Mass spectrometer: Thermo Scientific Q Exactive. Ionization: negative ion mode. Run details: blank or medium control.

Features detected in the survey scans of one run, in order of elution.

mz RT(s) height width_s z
744.014 1050 2.6e5 3 -
529.969 1050 1.5e5 2 -
644.974 1051 7.2e5 6 -
874.485 1051 6.8e5 4 -
140.798 1051 4.6e5 3 -
838.544 1051 4.5e5 2 -
101.061 1051 3.5e5 3 -
636.043 1051 2.7e5 4 -
292.011 1051 1.2e5 2 -
686.479 1051 1.3e5 2 -
106.041 1051 1.1e6 1 -
488.984 1051 4.8e5 2 -
561.976 1051 4.3e5 2 -
292.003 1051 3.5e5 2 -
722.461 1051 1.7e5 4 -
97.026 1051 1.7e5 3 -
650.986 1051 1.7e5 16 -
792.483 1052 8.8e5 9 -
602.977 1052 4.0e5 2 -
636.494 1052 3.6e5 4 -
892.027 1052 3.5e5 2 -
794.964 1052 1.7e5 2 -
141.124 1052 1.7e5 4 -
632.528 1052 1.2e5 7 -
583.482 1052 5.7e5 2 -
513.488 1052 5.5e5 2 -
915.486 1052 4.7e5 2 -
676.964 1052 6.4e5 9 -
955.987 1052 5.6e5 5 -
447.967 1052 3.9e5 4 -
860.939 1052 1.4e5 2 -
373.011 1053 1.0e6 40 -
692.973 1053 8.1e5 20 -
141.054 1053 3.8e5 3 -
554.991 1053 3.6e5 3 -
604.474 1053 3.0e5 2 -
952.493 1053 2.9e5 2 -
227.005 1053 1.3e5 3 -
778.992 1053 1.0e6 37 -
873.985 1053 9.6e5 17 -
592.029 1053 5.6e5 2 -
706.487 1053 5.4e5 11 2
511.026 1053 4.1e5 2 -
886.467 1053 3.6e5 2 -
767.982 1053 3.3e5 4 -
636.994 1053 3.0e5 6 -
462.938 1053 2.8e5 6 -
829.990 1053 1.9e5 5 -
443.996 1053 1.8e5 6 -
98.975 1053 1.6e5 2 -
659.979 1053 1.2e5 2 -
741.982 1053 1.2e5 2 -
576.998 1053 6.3e5 5 -
120.035 1053 3.8e5 2 -
904.984 1053 3.8e5 2 -
463.969 1053 3.2e5 3 -
757.042 1053 2.9e5 5 -
845.465 1053 2.8e5 3 -
471.985 1054 4.8e5 2 -
759.468 1054 3.8e5 8 -
805.028 1054 3.1e5 3 -
673.973 1054 3.1e5 6 -
141.956 1054 2.8e5 4 -
196.983 1054 2.7e5 9 -
99.038 1054 2.4e5 6 -
899.512 1054 1.8e5 6 -
612.503 1054 1.7e5 2 -
525.998 1054 1.5e5 2 -
521.970 1054 4.7e5 3 -
729.975 1054 3.3e5 2 -
345.222 1054 1.5e5 8 -
632.952 1054 6.4e5 12 -
858.010 1054 6.0e5 2 -
595.492 1054 4.7e5 2 -
139.726 1054 3.9e5 5 -
662.999 1054 1.9e5 3 -
756.982 1054 1.8e5 7 -
469.350 1054 7.0e5 2 -
541.979 1054 5.3e5 5 -
934.953 1054 4.2e5 3 -
142.325 1054 3.9e5 5 -
97.027 1054 3.6e5 5 -
181.087 1054 3.3e5 3 -
203.033 1054 1.9e5 10 -
892.027 1054 1.9e5 2 -
263.149 1054 1.8e5 7 -
788.991 1054 1.3e5 2 -
304.822 1055 8.1e5 23 -
554.490 1055 5.0e5 3 -
845.965 1055 4.4e5 3 -
851.025 1055 4.2e5 7 -
509.988 1055 1.9e5 3 -
583.482 1055 4.2e5 3 -
551.442 1055 3.5e5 3 -
639.957 1055 3.4e5 2 -
967.968 1055 4.8e5 7 -
591.992 1055 3.6e5 9 -
951.993 1055 2.8e5 3 -
675.039 1055 1.6e5 3 -
879.546 1056 3.8e5 4 -
956.487 1056 3.5e5 2 -
239.997 1056 3.4e5 4 -
751.983 1056 3.0e5 2 -
305.856 1056 1.6e5 4 -
612.002 1056 4.9e5 4 -
694.505 1056 4.7e5 4 -
451.989 1056 3.5e5 3 -
755.974 1056 3.3e5 3 -
633.537 1056 2.2e5 2 -
628.978 1056 1.4e5 4 -
862.505 1056 7.7e5 4 -
728.022 1056 6.5e5 2 -
685.977 1056 4.3e5 4 -
522.011 1056 4.3e5 2 -
904.983 1056 4.0e5 3 -
846.031 1056 3.6e5 1 -
763.463 1056 1.8e5 2 -
650.986 1056 1.8e5 8 -
468.644 1056 1.6e5 18 -
390.034 1057 7.3e5 2 -
455.014 1057 6.7e5 8 -
534.995 1057 5.6e5 3 -
838.544 1057 5.3e5 2 -
550.619 1057 4.1e5 3 -
494.995 1057 4.0e5 2 -
417.322 1057 3.5e5 3 -
226.028 1057 3.1e5 5 -
480.968 1057 2.9e5 5 -
344.811 1057 1.8e5 3 -
805.027 1057 1.8e5 2 -
779.962 1057 1.8e5 2 -
734.968 1057 1.3e5 3 -
794.966 1057 1.3e5 2 -
710.480 1057 8.2e5 31 -
265.017 1057 5.1e5 3 -
723.025 1057 3.5e5 5 -
183.014 1057 3.2e5 2 -
612.502 1057 3.1e5 2 -
361.993 1057 2.7e5 4 -
636.042 1057 2.1e5 3 -
608.990 1057 1.8e5 5 -
658.498 1057 1.6e5 2 -
780.502 1057 1.1e6 21 -
751.482 1057 8.9e5 31 -
624.484 1057 5.7e5 3 2
920.046 1057 5.2e5 6 -
676.992 1057 5.1e5 9 -
652.962 1057 3.8e5 2 -
874.984 1057 3.7e5 1 -
849.984 1057 2.8e5 7 -
142.084 1057 2.6e5 23 -
759.966 1057 1.8e5 2 -
262.876 1057 1.7e5 4 -
621.998 1057 1.5e5 3 -
846.530 1057 1.3e5 3 -
944.007 1057 8.8e5 4 -
756.543 1057 7.3e5 2 -
82.003 1057 7.2e5 4 -
362.981 1057 6.2e5 2 -
870.493 1057 5.0e5 7 -
537.016 1057 4.0e5 3 -
647.971 1057 3.9e5 2 -
387.311 1057 3.7e5 8 -
933.027 1057 3.3e5 6 -
486.984 1057 1.6e5 4 -
870.992 1057 1.5e5 2 -
280.979 1058 7.0e5 6 -
852.951 1058 3.8e5 4 -
444.985 1058 3.8e5 2 -
263.149 1058 2.8e5 5 -
282.975 1058 2.7e5 8 -
770.948 1058 1.8e5 8 -
364.978 1058 1.6e5 5 -
769.023 1058 6.6e5 6 -
554.015 1058 5.8e5 10 -
563.514 1058 4.6e5 7 -
837.981 1058 3.4e5 4 -
697.958 1058 3.0e5 5 -
155.033 1058 2.7e5 2 -
424.982 1058 1.7e5 12 -
99.038 1058 1.6e5 4 -
469.350 1058 7.4e5 3 -
659.002 1058 6.5e5 10 -
751.982 1058 4.4e5 2 -
985.508 1058 3.9e5 2 -
554.040 1058 3.9e5 2 -
619.020 1058 3.2e5 2 -
858.511 1058 3.0e5 4 -
674.976 1058 2.9e5 3 -
345.220 1058 1.6e5 5 -
763.962 1058 1.5e5 3 -
774.977 1059 4.4e5 2 -
885.965 1059 5.4e5 2 -
513.488 1059 4.5e5 2 -
551.442 1059 3.7e5 2 -
817.009 1059 7.3e5 6 1
799.046 1059 6.7e5 13 -
646.018 1059 5.5e5 3 -
881.971 1059 4.9e5 8 -
899.012 1059 4.8e5 3 -
